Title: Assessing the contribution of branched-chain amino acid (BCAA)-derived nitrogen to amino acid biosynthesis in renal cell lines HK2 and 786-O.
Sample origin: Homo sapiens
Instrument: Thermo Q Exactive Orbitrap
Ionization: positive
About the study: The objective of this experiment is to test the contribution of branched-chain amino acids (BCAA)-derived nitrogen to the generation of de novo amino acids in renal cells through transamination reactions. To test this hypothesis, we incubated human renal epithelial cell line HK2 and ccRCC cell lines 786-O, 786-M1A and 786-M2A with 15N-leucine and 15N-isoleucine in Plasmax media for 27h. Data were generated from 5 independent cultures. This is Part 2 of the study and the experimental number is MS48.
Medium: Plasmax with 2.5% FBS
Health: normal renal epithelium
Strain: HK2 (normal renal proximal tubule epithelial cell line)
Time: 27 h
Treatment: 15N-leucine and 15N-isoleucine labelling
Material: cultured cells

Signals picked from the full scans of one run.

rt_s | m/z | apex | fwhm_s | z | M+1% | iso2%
648 | 165.113 | 1.2e5 | 9 | - | - | -
649 | 315.157 | 9.4e5 | 33 | 1 | 14 | -
649 | 384.547 | 2.1e5 | 15 | - | - | -
649 | 139.050 | 1.6e5 | 10 | - | - | -
649 | 336.310 | 1.2e5 | 8 | - | - | -
649 | 708.078 | 1.1e5 | 8 | - | - | -
650 | 445.163 | 4.9e5 | 9 | - | - | -
650 | 252.048 | 2.2e5 | 13 | - | - | -
650 | 89.059 | 1.3e5 | 9 | - | - | -
650 | 193.094 | 1.3e5 | 13 | - | - | -
650 | 347.042 | 1.2e5 | 17 | - | - | -
650 | 157.073 | 1.1e5 | 22 | - | - | -
651 | 261.120 | 7.4e5 | 27 | - | - | -
651 | 194.117 | 5.0e5 | 58 | - | - | -
651 | 122.081 | 2.1e5 | 23 | - | - | -
651 | 158.080 | 1.8e5 | 8 | - | - | -
651 | 260.221 | 1.8e5 | 25 | - | - | -
651 | 198.185 | 1.8e5 | 6 | - | - | -
651 | 189.123 | 1.4e5 | 6 | - | - | -
651 | 237.169 | 1.4e5 | 18 | - | - | -
651 | 496.419 | 1.4e5 | 5 | - | - | -
651 | 232.040 | 1.2e5 | 6 | - | - | -
651 | 399.143 | 1.1e5 | 6 | - | - | -
651 | 297.146 | 1.0e5 | 10 | - | - | -
651 | 275.257 | 1.0e5 | 8 | - | - | -
651 | 195.083 | 9.4e4 | 12 | - | - | -
653 | 89.071 | 2.1e5 | 10 | - | - | -
653 | 367.119 | 1.9e5 | 13 | - | - | -
653 | 162.112 | 1.7e5 | 39 | - | - | -
653 | 128.070 | 1.6e5 | 19 | - | - | -
653 | 240.170 | 1.5e5 | 53 | - | - | -
653 | 277.198 | 1.4e5 | 37 | - | - | -
653 | 212.111 | 1.4e5 | 12 | - | - | -
653 | 145.097 | 1.4e5 | 24 | - | - | -
653 | 280.163 | 1.3e5 | 25 | - | - | -
653 | 128.143 | 1.2e5 | 18 | - | - | -
653 | 129.127 | 1.1e5 | 24 | - | - | -
653 | 138.066 | 1.1e5 | 19 | - | - | -
653 | 142.116 | 1.1e5 | 15 | - | - | -
653 | 180.101 | 1.0e5 | 13 | - | - | -
653 | 156.101 | 9.4e4 | 23 | - | - | -
653 | 217.154 | 9.3e4 | 18 | - | - | -
653 | 129.077 | 8.7e4 | 19 | - | - | -
653 | 158.096 | 8.5e4 | 10 | - | - | -
654 | 98.983 | 6.0e5 | 6 | - | - | -
654 | 170.117 | 1.7e5 | 27 | - | - | -
654 | 350.325 | 1.4e5 | 17 | - | - | -
654 | 132.101 | 1.4e5 | 24 | - | - | -
654 | 300.200 | 1.3e5 | 23 | - | - | -
654 | 414.195 | 1.3e5 | 10 | - | - | -
654 | 109.101 | 1.2e5 | 20 | - | - | -
654 | 331.110 | 1.2e5 | 8 | - | - | -
654 | 306.128 | 1.2e5 | 8 | - | - | -
654 | 188.091 | 1.1e5 | 10 | - | - | -
654 | 189.178 | 1.1e5 | 14 | - | - | -
654 | 246.132 | 9.8e4 | 25 | - | - | -
655 | 177.051 | 9.7e5 | 13 | - | - | -
655 | 116.034 | 9.7e5 | 12 | - | - | -
655 | 333.175 | 4.9e5 | 13 | 1 | 21 | -
655 | 89.036 | 4.7e5 | 12 | - | - | -
655 | 219.097 | 4.6e5 | 13 | - | - | -
655 | 409.124 | 2.2e5 | 12 | - | - | -
655 | 306.180 | 1.7e5 | 20 | - | - | -
655 | 129.065 | 1.4e5 | 8 | - | - | -
655 | 392.286 | 1.3e5 | 44 | - | - | -
655 | 212.177 | 1.3e5 | 22 | - | - | -
655 | 103.086 | 1.2e5 | 22 | - | - | -
655 | 246.079 | 1.2e5 | 16 | - | - | -
655 | 95.060 | 1.1e5 | 27 | - | - | -
655 | 155.046 | 1.1e5 | 13 | - | - | -
655 | 112.087 | 1.0e5 | 14 | - | - | -
655 | 264.158 | 1.0e5 | 14 | - | - | -
655 | 220.094 | 9.7e4 | 9 | - | - | -
656 | 387.189 | 7.8e5 | 13 | 1 | 21 | -
656 | 114.055 | 5.0e5 | 10 | - | - | -
656 | 159.041 | 3.9e5 | 12 | - | - | -
656 | 403.192 | 2.6e5 | 13 | - | - | -
656 | 166.097 | 2.4e5 | 15 | - | - | -
656 | 117.031 | 2.3e5 | 12 | - | - | -
656 | 179.005 | 2.1e5 | 13 | - | - | -
656 | 127.086 | 1.6e5 | 17 | - | - | -
656 | 213.017 | 1.4e5 | 10 | - | - | -
656 | 117.091 | 1.4e5 | 8 | - | - | -
656 | 383.216 | 1.3e5 | 5 | - | - | -
656 | 172.169 | 1.1e5 | 10 | - | - | -
656 | 254.993 | 1.1e5 | 14 | - | - | -
658 | 162.075 | 7.6e5 | 13 | - | - | -
658 | 199.034 | 4.3e5 | 13 | - | - | -
658 | 160.073 | 3.5e5 | 9 | - | - | -
658 | 220.019 | 3.4e5 | 14 | - | - | -
658 | 157.060 | 3.0e5 | 13 | - | - | -
658 | 175.071 | 3.0e5 | 12 | - | - | -
658 | 254.044 | 2.1e5 | 13 | - | - | -
658 | 242.076 | 1.6e5 | 10 | - | - | -
658 | 430.070 | 1.5e5 | 15 | - | - | -
658 | 199.081 | 1.1e5 | 14 | - | - | -
658 | 188.127 | 9.4e4 | 23 | - | - | -
658 | 344.226 | 9.4e4 | 20 | - | - | -
658 | 98.060 | 9.1e4 | 19 | - | - | -
658 | 143.081 | 8.9e4 | 24 | - | - | -
659 | 178.008 | 9.0e5 | 15 | - | - | -
659 | 200.102 | 8.8e5 | 11 | 1 | 6 | -
659 | 177.100 | 8.3e5 | 11 | - | - | -
659 | 115.086 | 6.6e5 | 10 | - | - | -
659 | 191.110 | 4.3e5 | 41 | - | - | -
659 | 133.097 | 3.9e5 | 10 | - | - | -
659 | 177.058 | 3.8e5 | 13 | - | - | -
659 | 130.097 | 3.6e5 | 8 | - | - | -
659 | 333.027 | 3.2e5 | 10 | - | - | -
659 | 158.092 | 2.5e5 | 10 | - | - | -
659 | 144.065 | 2.5e5 | 17 | - | - | -
659 | 298.096 | 2.4e5 | 37 | - | - | -
659 | 274.067 | 2.1e5 | 9 | - | - | -
659 | 125.107 | 1.9e5 | 15 | - | - | -
659 | 456.199 | 1.8e5 | 9 | - | - | -
659 | 107.070 | 1.8e5 | 32 | - | - | -
659 | 470.142 | 1.7e5 | 10 | - | - | -
659 | 151.032 | 1.6e5 | 18 | - | - | -
659 | 237.910 | 1.6e5 | 20 | - | - | -
659 | 190.049 | 1.5e5 | 10 | - | - | -
659 | 86.096 | 1.4e5 | 14 | - | - | -
659 | 408.367 | 1.4e5 | 10 | - | - | -
659 | 156.026 | 1.4e5 | 10 | - | - | -
659 | 375.037 | 1.3e5 | 8 | - | - | -
659 | 131.081 | 1.2e5 | 11 | - | - | -
659 | 207.158 | 1.2e5 | 22 | - | - | -
659 | 329.192 | 1.2e5 | 10 | - | - | -
659 | 261.159 | 9.7e4 | 13 | - | - | -
659 | 110.060 | 9.6e4 | 11 | - | - | -
659 | 151.111 | 8.6e4 | 19 | - | - | -
660 | 391.192 | 3.2e5 | 11 | - | - | -
660 | 373.179 | 2.0e5 | 8 | - | - | -
660 | 351.197 | 2.0e5 | 5 | - | - | -
660 | 172.096 | 1.8e5 | 27 | - | - | -
660 | 227.102 | 1.4e5 | 15 | - | - | -
660 | 97.039 | 1.2e5 | 17 | - | - | -
660 | 173.080 | 1.2e5 | 22 | - | - | -
660 | 260.185 | 1.0e5 | 5 | - | - | -
660 | 233.149 | 1.0e5 | 15 | - | - | -
660 | 100.039 | 9.9e4 | 20 | - | - | -
662 | 246.109 | 5.7e5 | 13 | - | - | -
662 | 141.065 | 2.1e5 | 13 | - | - | -
662 | 159.065 | 1.3e5 | 20 | - | - | -
662 | 199.180 | 1.1e5 | 5 | - | - | -
662 | 88.050 | 1.1e5 | 10 | - | - | -
662 | 286.115 | 1.0e5 | 6 | - | - | -
662 | 141.090 | 8.8e4 | 28 | - | - | -
662 | 220.066 | 8.6e4 | 9 | - | - | -
663 | 381.102 | 1.9e5 | 14 | - | - | -
663 | 199.990 | 1.5e5 | 19 | - | - | -
663 | 242.157 | 1.4e5 | 26 | - | - | -
663 | 142.086 | 1.2e5 | 9 | - | - | -
663 | 363.186 | 1.2e5 | 14 | - | - | -
663 | 433.203 | 1.2e5 | 9 | - | - | -
663 | 360.149 | 1.0e5 | 13 | - | - | -
663 | 127.111 | 8.5e4 | 9 | - | - | -
664 | 285.118 | 4.3e5 | 13 | - | - | -
664 | 148.096 | 1.4e5 | 18 | - | - | -
664 | 193.133 | 1.3e5 | 23 | - | - | -
664 | 125.090 | 1.2e5 | 17 | - | - | -
664 | 237.195 | 1.2e5 | 25 | - | - | -
664 | 146.027 | 1.2e5 | 8 | - | - | -
664 | 112.112 | 1.0e5 | 6 | - | - | -
664 | 611.182 | 9.4e4 | 25 | - | - | -
664 | 400.180 | 9.2e4 | 20 | - | - | -
664 | 217.069 | 8.8e4 | 8 | - | - | -
665 | 365.104 | 6.8e5 | 15 | 1 | 16 | -
665 | 102.127 | 4.1e5 | 43 | - | - | -
665 | 192.032 | 3.2e5 | 14 | - | - | -
665 | 380.336 | 1.4e5 | 29 | - | - | -
665 | 220.169 | 1.3e5 | 13 | - | - | -
665 | 170.128 | 1.3e5 | 10 | - | - | -
665 | 116.107 | 1.2e5 | 18 | - | - | -
665 | 172.133 | 1.1e5 | 20 | - | - | -
665 | 155.117 | 1.1e5 | 19 | - | - | -
667 | 409.171 | 1.1e6 | 9 | 1 | 13 | -
667 | 188.175 | 9.8e5 | 130 | - | - | -
667 | 184.095 | 7.0e5 | 24 | - | - | -
667 | 178.058 | 1.4e5 | 8 | - | - | -
668 | 251.184 | 4.0e5 | 76 | - | - | -
668 | 245.149 | 1.9e5 | 18 | - | - | -
668 | 223.095 | 1.6e5 | 14 | - | - | -
669 | 184.091 | 5.5e5 | 6 | - | - | -
669 | 381.149 | 3.5e5 | 10 | - | - | -
669 | 322.153 | 1.9e5 | 11 | - | - | -
669 | 184.020 | 1.5e5 | 8 | - | - | -
669 | 184.121 | 1.5e5 | 19 | - | - | -
670 | 184.139 | 6.6e5 | 6 | - | - | -
670 | 576.191 | 5.5e5 | 19 | - | - | -
670 | 427.152 | 3.4e5 | 21 | - | - | -
670 | 345.104 | 2.2e5 | 9 | - | - | -
670 | 405.198 | 2.0e5 | 16 | - | - | -
670 | 247.165 | 1.7e5 | 8 | - | - | -
670 | 246.155 | 1.7e5 | 14 | - | - | -
670 | 166.050 | 1.6e5 | 11 | - | - | -
672 | 184.005 | 1.0e6 | 25 | - | - | -
672 | 184.106 | 4.6e5 | 8 | - | - | -
672 | 447.159 | 2.8e5 | 10 | - | - | -
672 | 125.071 | 2.1e5 | 10 | - | - | -
672 | 362.008 | 1.8e5 | 20 | - | - | -
672 | 377.149 | 1.6e5 | 19 | - | - | -
673 | 548.169 | 2.7e5 | 14 | - | - | -
673 | 449.086 | 2.3e5 | 14 | - | - | -
673 | 573.096 | 1.9e5 | 14 | - | - | -
673 | 242.126 | 1.7e5 | 8 | - | - | -
674 | 427.104 | 4.4e5 | 15 | - | - | -
674 | 628.229 | 3.8e5 | 13 | - | - | -
674 | 656.250 | 3.1e5 | 15 | - | - | -
674 | 232.039 | 3.0e5 | 29 | - | - | -
674 | 325.609 | 3.0e5 | 18 | - | - | -
674 | 361.089 | 2.2e5 | 16 | - | - | -
674 | 461.137 | 2.1e5 | 14 | - | - | -
674 | 271.103 | 2.0e5 | 15 | - | - | -
674 | 366.023 | 1.2e5 | 16 | - | - | -
674 | 247.081 | 9.5e4 | 5 | - | - | -
675 | 222.028 | 9.8e5 | 20 | - | - | -
675 | 263.053 | 8.2e5 | 21 | - | - | -
675 | 495.118 | 6.6e5 | 16 | - | - | -
675 | 140.010 | 4.6e5 | 185 | - | - | -
675 | 339.107 | 3.0e5 | 11 | - | - | -
675 | 399.131 | 2.9e5 | 16 | - | - | -
675 | 129.138 | 2.6e5 | 9 | - | - | -
675 | 578.226 | 1.4e5 | 6 | - | - | -
675 | 128.107 | 1.0e5 | 41 | - | - | -
677 | 340.027 | 6.3e5 | 24 | - | - | -
677 | 184.001 | 5.7e5 | 10 | - | - | -
677 | 433.115 | 3.0e5 | 10 | - | - | -
677 | 600.206 | 1.8e5 | 8 | - | - | -
677 | 540.445 | 9.2e4 | 24 | - | - | -
678 | 446.166 | 4.7e5 | 23 | - | - | -
678 | 311.598 | 3.4e5 | 6 | - | - | -
678 | 184.111 | 2.5e5 | 20 | - | - | -
678 | 184.276 | 2.2e5 | 19 | - | - | -
678 | 570.455 | 1.8e5 | 13 | - | - | -
678 | 473.137 | 1.8e5 | 25 | - | - | -
678 | 444.185 | 9.7e4 | 10 | - | - | -
679 | 184.055 | 7.9e5 | 14 | - | - | -
679 | 228.036 | 5.6e5 | 23 | - | - | -
679 | 166.026 | 3.1e5 | 14 | - | - | -
679 | 199.179 | 1.6e5 | 18 | - | - | -
680 | 231.097 | 7.3e5 | 11 | - | - | -
680 | 334.000 | 1.7e5 | 24 | - | - | -
680 | 354.283 | 1.7e5 | 9 | - | - | -
680 | 220.177 | 1.6e5 | 14 | - | - | -
682 | 184.139 | 8.3e5 | 10 | - | - | -
682 | 184.087 | 8.1e5 | 19 | - | - | -
682 | 252.047 | 3.6e5 | 24 | - | - | -
682 | 268.028 | 3.0e5 | 8 | - | - | -
682 | 173.021 | 2.1e5 | 14 | - | - | -
682 | 212.063 | 2.0e5 | 9 | - | - | -
682 | 203.223 | 1.6e5 | 19 | - | - | -
682 | 311.199 | 1.6e5 | 15 | - | - | -
682 | 264.158 | 1.5e5 | 9 | - | - | -
682 | 281.056 | 1.4e5 | 9 | - | - | -
682 | 350.325 | 1.4e5 | 15 | - | - | -
683 | 234.133 | 2.2e5 | 29 | - | - | -
683 | 236.112 | 1.7e5 | 23 | - | - | -
683 | 137.983 | 1.4e5 | 24 | - | - | -
684 | 128.953 | 7.4e5 | 29 | - | - | -
684 | 344.226 | 1.3e5 | 14 | - | - | -
686 | 610.229 | 2.4e5 | 14 | - | - | -
686 | 255.063 | 1.9e5 | 8 | - | - | -
686 | 141.138 | 1.7e5 | 19 | - | - | -
686 | 117.091 | 1.3e5 | 10 | - | - | -
686 | 205.081 | 1.3e5 | 18 | - | - | -
687 | 184.052 | 4.9e5 | 26 | - | - | -
687 | 151.096 | 2.8e5 | 19 | - | - | -
687 | 202.179 | 2.3e5 | 13 | - | - | -
687 | 189.178 | 1.1e5 | 10 | - | - | -
688 | 258.109 | 9.6e5 | 5 | - | - | -
688 | 118.086 | 5.7e5 | 5 | - | - | -
688 | 280.091 | 3.4e5 | 6 | - | - | -
688 | 234.917 | 1.5e5 | 9 | - | - | -
688 | 143.039 | 1.2e5 | 14 | - | - | -
688 | 147.162 | 1.2e5 | 8 | - | - | -
688 | 190.992 | 1.1e5 | 6 | - | - | -
689 | 142.122 | 2.1e5 | 142 | - | - | -
689 | 124.058 | 1.4e5 | 15 | - | - | -
689 | 139.050 | 1.2e5 | 13 | - | - | -
689 | 234.113 | 1.1e5 | 14 | - | - | -
689 | 338.265 | 1.0e5 | 5 | - | - | -
691 | 260.052 | 3.9e5 | 9 | - | - | -
691 | 298.095 | 3.5e5 | 15 | - | - | -
691 | 100.115 | 3.1e5 | 16 | - | - | -
691 | 234.064 | 2.2e5 | 41 | - | - | -
691 | 144.992 | 1.5e5 | 10 | - | - | -
691 | 350.986 | 1.3e5 | 6 | - | - | -
692 | 275.103 | 8.2e5 | 33 | - | - | -
692 | 193.094 | 4.9e5 | 16 | - | - | -
692 | 245.060 | 3.1e5 | 9 | - | - | -
692 | 378.070 | 2.6e5 | 11 | - | - | -
692 | 202.921 | 1.7e5 | 14 | - | - | -
692 | 160.180 | 1.2e5 | 23 | - | - | -
692 | 170.096 | 9.4e4 | 15 | - | - | -
692 | 273.300 | 8.7e4 | 11 | - | - | -
692 | 172.169 | 8.6e4 | 8 | - | - | -
693 | 244.078 | 5.5e5 | 10 | - | - | -
693 | 112.050 | 3.6e5 | 14 | - | - | -
693 | 348.988 | 1.5e5 | 10 | - | - | -
693 | 191.065 | 1.3e5 | 6 | - | - | -
693 | 511.095 | 1.1e5 | 9 | - | - | -
694 | 652.050 | 2.1e5 | 15 | - | - | -
694 | 402.136 | 1.4e5 | 14 | - | - | -
696 | 184.045 | 9.5e5 | 6 | - | - | -
696 | 401.138 | 9.4e5 | 20 | 1 | 12 | -
696 | 250.092 | 3.9e5 | 18 | - | - | -
696 | 431.071 | 3.7e5 | 11 | - | - | -
696 | 132.101 | 1.2e5 | 20 | - | - | -
697 | 98.984 | 9.9e5 | 18 | - | - | -
697 | 144.065 | 2.7e5 | 13 | - | - | -
697 | 452.393 | 1.4e5 | 14 | - | - | -
697 | 444.185 | 1.1e5 | 10 | - | - | -
698 | 625.113 | 1.0e6 | 11 | 1 | 29 | -
698 | 630.068 | 7.1e5 | 10 | 1 | 26 | -
698 | 138.054 | 6.6e5 | 13 | - | - | -
698 | 348.069 | 5.2e5 | 21 | - | - | -
698 | 212.105 | 5.0e5 | 34 | - | - | -
698 | 106.086 | 3.3e5 | 155 | - | - | -
698 | 101.107 | 1.7e5 | 14 | - | - | -
698 | 164.136 | 1.4e5 | 125 | - | - | -
698 | 349.065 | 1.3e5 | 10 | - | - | -
699 | 184.101 | 8.8e5 | 8 | - | - | -
699 | 264.046 | 8.7e5 | 9 | - | - | -
699 | 343.163 | 5.7e5 | 8 | - | - | -
699 | 184.091 | 5.4e5 | 8 | - | - | -
699 | 422.034 | 5.4e5 | 11 | - | - | -
699 | 417.090 | 5.0e5 | 10 | - | - | -
699 | 264.054 | 4.4e5 | 11 | - | - | -
699 | 405.007 | 3.3e5 | 10 | - | - | -
699 | 195.016 | 3.3e5 | 10 | - | - | -
699 | 184.105 | 3.0e5 | 13 | - | - | -
699 | 90.091 | 2.9e5 | 363 | - | - | -
699 | 315.141 | 2.1e5 | 6 | - | - | -
699 | 455.074 | 2.0e5 | 5 | - | - | -
699 | 133.073 | 1.9e5 | 13 | - | - | -
699 | 342.201 | 1.7e5 | 8 | - | - | -
699 | 467.041 | 1.6e5 | 13 | - | - | -
699 | 368.141 | 1.6e5 | 6 | - | - | -
699 | 170.128 | 1.5e5 | 35 | - | - | -
699 | 82.052 | 8.7e4 | 91 | - | - | -
701 | 340.027 | 1.1e6 | 10 | 1 | 14 | -
701 | 213.039 | 1.0e6 | 9 | - | - | -
701 | 263.049 | 1.0e6 | 9 | - | - | -
701 | 114.066 | 9.7e5 | 10 | - | - | -
701 | 184.140 | 6.6e5 | 9 | - | - | -
701 | 445.059 | 6.1e5 | 10 | - | - | -
701 | 423.129 | 6.0e5 | 9 | - | - | -
701 | 237.995 | 5.9e5 | 15 | - | - | -
701 | 184.043 | 2.9e5 | 4 | - | - | -
701 | 325.153 | 2.8e5 | 5 | - | - | -
701 | 427.104 | 2.7e5 | 6 | - | - | -
701 | 184.039 | 1.8e5 | 8 | - | - | -
701 | 249.998 | 1.7e5 | 8 | - | - | -
701 | 526.429 | 1.7e5 | 68 | - | - | -
701 | 332.042 | 1.6e5 | 10 | - | - | -
701 | 252.137 | 1.5e5 | 11 | - | - | -
701 | 95.060 | 1.3e5 | 10 | - | - | -
702 | 184.049 | 6.2e5 | 13 | - | - | -
702 | 184.089 | 5.2e5 | 5 | - | - | -
702 | 445.111 | 3.8e5 | 9 | - | - | -
702 | 312.001 | 3.4e5 | 9 | - | - | -
702 | 194.032 | 3.1e5 | 10 | - | - | -
702 | 184.144 | 2.8e5 | 6 | - | - | -
702 | 215.093 | 2.8e5 | 15 | - | - | -
702 | 473.137 | 2.3e5 | 5 | - | - | -
702 | 482.403 | 1.9e5 | 78 | - | - | -
702 | 634.112 | 1.8e5 | 5 | - | - | -
702 | 291.016 | 1.8e5 | 11 | - | - | -
702 | 347.166 | 1.7e5 | 11 | - | - | -
702 | 678.076 | 1.7e5 | 4 | - | - | -
702 | 245.149 | 1.6e5 | 21 | - | - | -
702 | 496.419 | 1.2e5 | 6 | - | - | -
702 | 170.057 | 1.1e5 | 6 | - | - | -
702 | 310.085 | 9.7e4 | 9 | - | - | -
703 | 270.147 | 5.3e5 | 14 | 1 | 11 | -
703 | 212.126 | 3.8e5 | 8 | - | - | -
703 | 212.108 | 2.4e5 | 6 | - | - | -
703 | 139.050 | 1.5e5 | 15 | - | - | -
703 | 199.179 | 1.3e5 | 11 | - | - | -
703 | 426.046 | 1.3e5 | 9 | - | - | -
703 | 212.178 | 1.2e5 | 18 | - | - | -
703 | 184.125 | 9.4e4 | 20 | - | - | -
704 | 258.109 | 1.0e6 | 13 | - | - | -
704 | 136.048 | 4.2e5 | 15 | - | - | -
704 | 162.112 | 3.4e5 | 13 | - | - | -
704 | 212.009 | 2.7e5 | 10 | - | - | -
704 | 236.080 | 2.6e5 | 11 | - | - | -
704 | 212.060 | 2.2e5 | 15 | - | - | -
704 | 101.059 | 1.7e5 | 125 | - | - | -
704 | 280.091 | 1.5e5 | 6 | - | - | -
704 | 300.200 | 1.4e5 | 16 | - | - | -
704 | 254.993 | 1.4e5 | 30 | - | - | -
704 | 234.037 | 1.2e5 | 10 | - | - | -
704 | 259.977 | 1.2e5 | 9 | - | - | -
706 | 88.075 | 8.5e5 | 9 | - | - | -
706 | 89.071 | 2.2e5 | 33 | - | - | -
706 | 217.069 | 2.0e5 | 19 | - | - | -
706 | 495.119 | 1.9e5 | 6 | - | - | -
706 | 234.066 | 1.6e5 | 8 | - | - | -
706 | 141.138 | 1.4e5 | 6 | - | - | -
